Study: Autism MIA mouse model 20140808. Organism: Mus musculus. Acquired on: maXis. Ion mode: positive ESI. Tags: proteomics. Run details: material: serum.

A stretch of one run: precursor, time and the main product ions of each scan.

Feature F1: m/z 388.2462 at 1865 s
137.053 97
154.962 75
184.080 79
240.131 90
245.139 100
252.150 90
287.846 84
288.011 98
291.144 67
304.374 80
307.166 66
329.687 80
334.863 89
350.287 74
351.192 100
355.186 90
357.130 74
363.172 90
365.920 69
371.265 90
385.291 66
385.959 97

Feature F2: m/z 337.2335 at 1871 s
49.976 23
119.082 26
131.049 15
163.119 18
169.053 31
172.014 19
201.911 22
227.115 28
229.775 3
235.083 18
237.105 20
245.018 27
252.899 21
258.895 17
292.898 25
310.174 20
310.924 15
311.148 23
321.200 15
335.222 16
337.232 100

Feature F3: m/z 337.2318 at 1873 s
148.005 18
155.911 12
194.942 21
198.050 20
199.084 18
201.160 17
203.959 25
210.901 23
223.028 23
231.052 20
236.090 26
266.897 19
275.109 22
282.891 15
291.046 22
294.929 28
306.905 23
308.915 23
315.926 21
323.886 34
335.176 17
337.236 100

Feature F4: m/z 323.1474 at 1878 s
128.055 13
149.910 15
152.133 19
162.951 21
191.796 13
199.048 15
245.102 16
264.909 23
271.733 17
280.910 17
280.945 21
283.159 20
300.919 21
303.289 16
307.045 22
310.167 19
315.185 18
315.951 24
316.192 21
319.130 21
321.211 35
323.146 100

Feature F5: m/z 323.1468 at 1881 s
81.007 23
112.082 18
124.878 13
135.082 11
162.954 11
212.927 18
213.031 13
221.848 13
226.118 21
247.924 14
276.153 12
277.277 15
280.176 11
285.173 10
285.274 10
291.701 20
299.929 16
303.674 21
305.211 12
309.891 17
321.228 15
323.147 100

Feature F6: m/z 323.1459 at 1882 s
107.087 15
123.055 18
155.090 18
169.051 18
184.943 9
190.144 13
232.996 19
238.298 7
238.872 8
253.934 12
276.946 14
277.108 4
280.065 22
290.900 3
313.249 18
319.197 12
320.242 16
323.147 100

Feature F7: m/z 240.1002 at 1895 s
105.004 28
124.998 30
146.998 25
153.024 25
165.029 32
171.103 100
172.021 40
173.027 9
184.028 45
186.132 17
189.115 26
207.112 10
209.080 30
210.050 29
210.964 18
217.041 34
221.152 20
227.059 25
228.084 26

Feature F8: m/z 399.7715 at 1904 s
139.932 29
146.109 23
163.014 42
180.961 40
184.084 24
292.148 31
313.204 48
319.200 100
319.231 24
320.197 25
321.210 64
327.211 26
334.179 25
337.203 37
338.200 25
339.218 81
340.227 38
368.866 24
375.221 27
381.441 28
390.272 25
399.773 26

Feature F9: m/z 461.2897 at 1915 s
133.081 20
137.076 25
185.035 21
193.081 24
193.133 20
209.142 23
226.022 24
240.032 22
259.115 22
275.838 28
304.679 25
311.692 20
340.934 21
395.256 21
413.278 25
417.765 22
423.123 22
442.268 21
458.787 27
459.271 24
459.498 25
461.285 100

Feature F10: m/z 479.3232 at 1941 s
159.140 89
184.082 42
186.123 66
191.124 60
191.144 35
193.129 60
215.146 38
220.874 45
222.150 34
251.147 39
252.160 52
266.179 42
267.172 34
281.184 39
287.184 43
290.903 36
337.281 48
338.116 34
454.266 34
461.276 35
467.295 42
476.299 100

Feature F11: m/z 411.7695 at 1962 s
219.055 31
244.150 38
263.138 36
303.210 36
304.219 32
319.190 100
321.210 74
321.234 32
323.264 37
336.853 31
337.205 90
338.205 67
369.205 32
371.252 32
371.274 33
371.763 34
379.424 35
381.262 31
402.313 34
409.258 31
410.247 33
411.768 30

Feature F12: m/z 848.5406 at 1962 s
99.075 66
117.090 87
133.097 80
159.093 66
161.117 84
172.113 87
179.111 66
180.110 84
182.120 70
203.162 81
212.144 84
310.875 90
322.231 71
383.233 87
384.761 70
448.273 71
552.340 70
564.000 86
725.691 80
739.442 100
780.543 66
811.501 66
